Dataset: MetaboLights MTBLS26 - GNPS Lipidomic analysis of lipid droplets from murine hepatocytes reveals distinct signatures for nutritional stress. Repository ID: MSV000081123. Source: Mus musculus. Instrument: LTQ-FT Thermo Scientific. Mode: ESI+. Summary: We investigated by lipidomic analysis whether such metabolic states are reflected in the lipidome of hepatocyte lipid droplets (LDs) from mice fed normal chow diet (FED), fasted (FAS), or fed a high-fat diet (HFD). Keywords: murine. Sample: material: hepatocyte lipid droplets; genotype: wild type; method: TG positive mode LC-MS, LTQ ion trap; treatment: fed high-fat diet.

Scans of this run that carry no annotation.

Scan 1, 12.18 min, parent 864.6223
{"data": {"804.233": 1.00,"806.513": 0.96,"804.805": 0.60,"517.038": 0.12,"728.685": 0.11,"526.959": 0.10,"268.182": 0.07,"591.636": 0.06,"779.818": 0.05,"796.273": 0.05,"831.545": 0.05}}

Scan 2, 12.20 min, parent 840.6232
{"data": {"782.546": 1.00,"780.423": 0.88,"781.411": 0.46,"772.865": 0.26,"584.135": 0.25,"753.503": 0.14,"536.273": 0.07,"817.000": 0.06,"771.909": 0.06,"655.364": 0.05,"664.364": 0.05,"690.182": 0.05}}

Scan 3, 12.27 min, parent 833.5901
{"data": {"774.481": 1.00,"773.436": 0.25,"355.149": 0.12,"250.980": 0.11,"650.278": 0.06,"505.470": 0.06,"553.278": 0.05,"765.816": 0.05,"746.369": 0.05,"552.493": 0.03,"281.182": 0.02,"251.909": 0.02,"356.091": 0.02,"551.818": 0.01,"649.636": 0.01,"748.455": 0.01,"506.455": 0.01,"208.182": 0.01}}

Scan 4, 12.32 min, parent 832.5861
{"data": {"773.353": 1.00,"772.445": 0.22,"649.429": 0.18,"522.383": 0.07,"355.172": 0.05,"550.296": 0.03,"208.000": 0.03,"429.098": 0.02,"780.769": 0.02,"771.132": 0.02,"644.417": 0.01,"774.864": 0.01,"648.497": 0.01,"568.312": 0.01,"502.953": 0.01}}

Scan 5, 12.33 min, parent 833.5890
{"data": {"774.403": 1.00,"650.489": 0.14,"356.028": 0.14,"773.452": 0.10,"355.142": 0.09,"648.532": 0.08,"815.446": 0.07,"486.982": 0.06,"342.129": 0.04,"414.961": 0.04,"527.315": 0.03,"550.400": 0.03,"552.407": 0.03,"267.000": 0.01,"805.364": 0.01}}

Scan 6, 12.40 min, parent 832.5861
{"data": {"773.466": 1.00,"772.388": 0.19,"649.549": 0.11,"355.010": 0.07,"550.417": 0.05,"522.430": 0.03,"281.010": 0.03,"648.665": 0.02,"504.141": 0.02,"745.553": 0.02,"728.819": 0.01,"518.545": 0.01,"786.491": 0.01,"568.236": 0.01}}

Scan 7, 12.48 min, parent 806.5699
{"data": {"184.053": 1.00,"746.330": 0.23,"747.423": 0.11,"550.266": 0.04,"745.346": 0.03,"622.381": 0.03,"496.342": 0.02,"623.606": 0.02,"478.393": 0.02}}

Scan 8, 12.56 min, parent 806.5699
{"data": {"184.052": 1.00,"746.368": 0.25,"747.390": 0.12,"550.414": 0.04,"622.430": 0.03,"745.366": 0.02,"478.445": 0.02,"496.317": 0.01,"623.429": 0.01}}

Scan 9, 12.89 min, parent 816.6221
{"data": {"757.349": 1.00,"758.343": 0.95,"675.575": 0.55,"773.527": 0.43,"772.162": 0.24,"599.414": 0.10,"734.594": 0.09,"531.419": 0.08,"603.132": 0.07,"489.959": 0.07,"748.270": 0.06,"293.091": 0.04,"799.636": 0.04,"575.455": 0.03,"804.364": 0.03,"769.909": 0.03}}

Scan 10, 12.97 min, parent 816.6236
{"data": {"675.356": 1.00,"757.367": 0.75,"758.460": 0.56,"631.505": 0.15,"490.452": 0.12,"573.271": 0.10,"184.138": 0.10,"658.325": 0.08,"679.954": 0.07,"772.232": 0.07,"756.497": 0.07,"784.685": 0.06,"754.909": 0.05,"629.727": 0.04,"575.455": 0.04,"439.364": 0.03,"533.909": 0.03,"777.727": 0.03}}

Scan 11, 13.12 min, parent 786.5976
{"data": {"184.064": 1.00,"743.326": 0.36,"185.047": 0.18,"645.488": 0.14,"186.129": 0.06,"663.362": 0.02,"529.369": 0.01,"528.298": 0.01}}

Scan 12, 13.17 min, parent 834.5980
{"data": {"775.387": 1.00,"774.434": 0.68,"747.358": 0.38,"552.255": 0.36,"208.252": 0.33,"649.516": 0.29,"506.324": 0.18,"791.522": 0.18,"816.725": 0.08,"651.735": 0.08,"526.343": 0.08,"487.228": 0.07,"355.182": 0.07,"648.868": 0.06,"627.354": 0.05,"524.454": 0.04,"550.183": 0.04,"782.403": 0.04}}

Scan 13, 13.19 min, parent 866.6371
{"data": {"808.503": 1.00,"781.527": 0.35,"806.468": 0.25,"820.642": 0.24,"784.369": 0.09,"798.408": 0.08,"478.409": 0.07,"502.545": 0.03,"610.364": 0.02,"848.273": 0.02}}

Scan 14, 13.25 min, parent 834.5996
{"data": {"775.548": 1.00,"774.432": 0.53,"649.578": 0.47,"747.398": 0.38,"552.318": 0.37,"651.466": 0.21,"506.257": 0.21,"208.100": 0.14,"550.318": 0.13,"627.493": 0.08,"736.471": 0.07,"487.245": 0.06,"551.137": 0.05,"791.769": 0.04,"373.027": 0.04,"357.137": 0.03,"356.327": 0.03,"701.494": 0.03}}

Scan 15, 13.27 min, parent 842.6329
{"data": {"784.583": 1.00,"783.409": 0.91,"782.635": 0.32,"659.553": 0.24,"562.465": 0.12,"586.349": 0.12,"790.626": 0.11,"799.569": 0.07,"796.769": 0.06,"755.564": 0.06,"773.760": 0.06,"664.587": 0.04,"825.000": 0.03,"573.455": 0.02}}

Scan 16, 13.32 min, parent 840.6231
{"data": {"782.488": 1.00,"780.352": 0.78,"655.497": 0.11,"781.418": 0.05,"788.598": 0.04,"629.404": 0.04,"755.818": 0.02,"699.636": 0.02,"689.545": 0.02,"721.455": 0.02}}

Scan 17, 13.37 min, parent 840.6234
{"data": {"780.531": 1.00,"782.171": 0.50,"782.709": 0.23,"788.537": 0.13,"584.401": 0.07,"717.582": 0.05,"685.409": 0.05,"721.223": 0.05,"804.909": 0.03,"771.909": 0.02}}

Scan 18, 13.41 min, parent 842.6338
{"data": {"783.443": 1.00,"784.399": 0.40,"782.619": 0.30,"659.627": 0.27,"478.468": 0.15,"813.287": 0.13,"796.259": 0.12,"804.139": 0.08,"755.737": 0.08,"796.779": 0.05,"505.182": 0.03,"419.455": 0.02}}

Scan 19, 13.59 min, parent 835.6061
{"data": {"776.348": 1.00,"775.458": 0.79,"737.599": 0.35,"208.047": 0.23,"652.414": 0.20,"553.288": 0.19,"552.486": 0.19,"650.542": 0.14,"748.500": 0.13,"506.096": 0.10,"649.616": 0.10,"628.457": 0.09,"530.507": 0.08,"551.228": 0.07,"805.761": 0.06,"693.141": 0.06,"766.779": 0.05,"529.408": 0.05}}

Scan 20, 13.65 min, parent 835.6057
{"data": {"650.472": 1.00,"775.486": 0.95,"776.601": 0.75,"776.091": 0.73,"748.405": 0.60,"208.092": 0.41,"525.173": 0.34,"550.235": 0.32,"552.574": 0.28,"506.589": 0.26,"553.195": 0.21,"524.501": 0.18,"651.905": 0.12,"507.459": 0.12,"628.781": 0.11,"523.413": 0.10,"479.309": 0.09,"551.140": 0.08}}

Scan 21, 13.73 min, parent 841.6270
{"data": {"781.388": 1.00,"783.473": 0.58,"478.404": 0.15,"756.312": 0.10,"799.965": 0.09,"821.859": 0.08,"627.679": 0.08,"613.141": 0.08,"734.317": 0.08,"656.497": 0.07,"722.091": 0.04,"797.818": 0.04,"753.455": 0.03,"772.909": 0.03}}

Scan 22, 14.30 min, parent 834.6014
{"data": {"774.401": 1.00,"775.395": 0.47,"650.451": 0.13,"773.445": 0.08,"651.400": 0.07,"649.362": 0.04,"550.442": 0.02,"208.011": 0.02,"747.564": 0.01}}

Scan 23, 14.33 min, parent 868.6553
{"data": {"783.610": 1.00,"810.632": 0.58,"758.771": 0.17,"822.273": 0.06,"810.091": 0.05,"530.273": 0.05,"601.273": 0.04}}

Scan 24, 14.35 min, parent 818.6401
{"data": {"759.343": 1.00,"677.440": 0.54,"760.330": 0.26,"635.578": 0.17,"601.495": 0.08,"782.685": 0.03,"736.823": 0.03,"573.597": 0.03,"519.275": 0.03,"574.670": 0.02,"329.033": 0.02,"509.491": 0.02,"444.873": 0.02,"774.405": 0.02,"526.273": 0.01,"681.727": 0.01,"783.636": 0.01}}

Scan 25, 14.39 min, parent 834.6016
{"data": {"774.425": 1.00,"775.419": 0.52,"650.538": 0.13,"773.436": 0.10,"651.445": 0.06,"649.541": 0.04,"550.274": 0.02,"747.325": 0.02,"524.404": 0.02,"568.332": 0.01,"208.015": 0.01,"506.348": 0.01,"817.278": 0.01}}

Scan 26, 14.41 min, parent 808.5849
{"data": {"749.384": 1.00,"184.057": 0.61,"748.448": 0.34,"625.569": 0.19,"624.471": 0.05,"552.445": 0.04,"747.447": 0.03,"524.269": 0.01}}

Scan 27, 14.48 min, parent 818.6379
{"data": {"677.554": 1.00,"759.608": 0.50,"759.063": 0.45,"760.455": 0.31,"635.320": 0.11,"575.458": 0.09,"647.072": 0.08,"429.100": 0.08,"775.418": 0.07,"801.829": 0.06,"534.365": 0.05,"571.500": 0.04,"576.495": 0.04,"462.225": 0.03,"812.221": 0.03,"548.499": 0.03,"681.872": 0.03,"761.685": 0.03}}

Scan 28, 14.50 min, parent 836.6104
{"data": {"552.280": 1.00,"487.156": 0.71,"508.295": 0.45,"793.556": 0.44,"554.263": 0.32,"651.563": 0.31,"777.514": 0.27,"768.252": 0.27,"373.208": 0.26,"776.545": 0.21,"443.355": 0.11,"526.445": 0.09,"794.324": 0.07,"465.408": 0.06,"341.421": 0.06,"551.312": 0.05,"208.130": 0.05,"524.134": 0.05}}

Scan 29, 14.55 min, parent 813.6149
{"data": {"184.056": 1.00,"528.213": 0.46,"529.323": 0.26,"185.027": 0.25,"186.056": 0.14,"463.189": 0.13,"770.398": 0.12,"769.467": 0.09,"628.444": 0.09,"508.266": 0.08,"464.312": 0.08,"443.191": 0.04,"509.246": 0.04,"506.274": 0.03,"349.324": 0.03,"486.315": 0.03,"526.395": 0.02,"444.196": 0.02}}

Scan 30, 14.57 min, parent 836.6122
{"data": {"552.359": 1.00,"777.451": 0.51,"776.675": 0.50,"508.277": 0.41,"651.474": 0.37,"487.293": 0.27,"793.591": 0.23,"507.356": 0.14,"524.420": 0.13,"356.139": 0.11,"776.046": 0.11,"794.661": 0.10,"373.201": 0.09,"551.259": 0.09,"526.370": 0.09,"357.180": 0.07,"525.367": 0.07,"530.274": 0.07}}
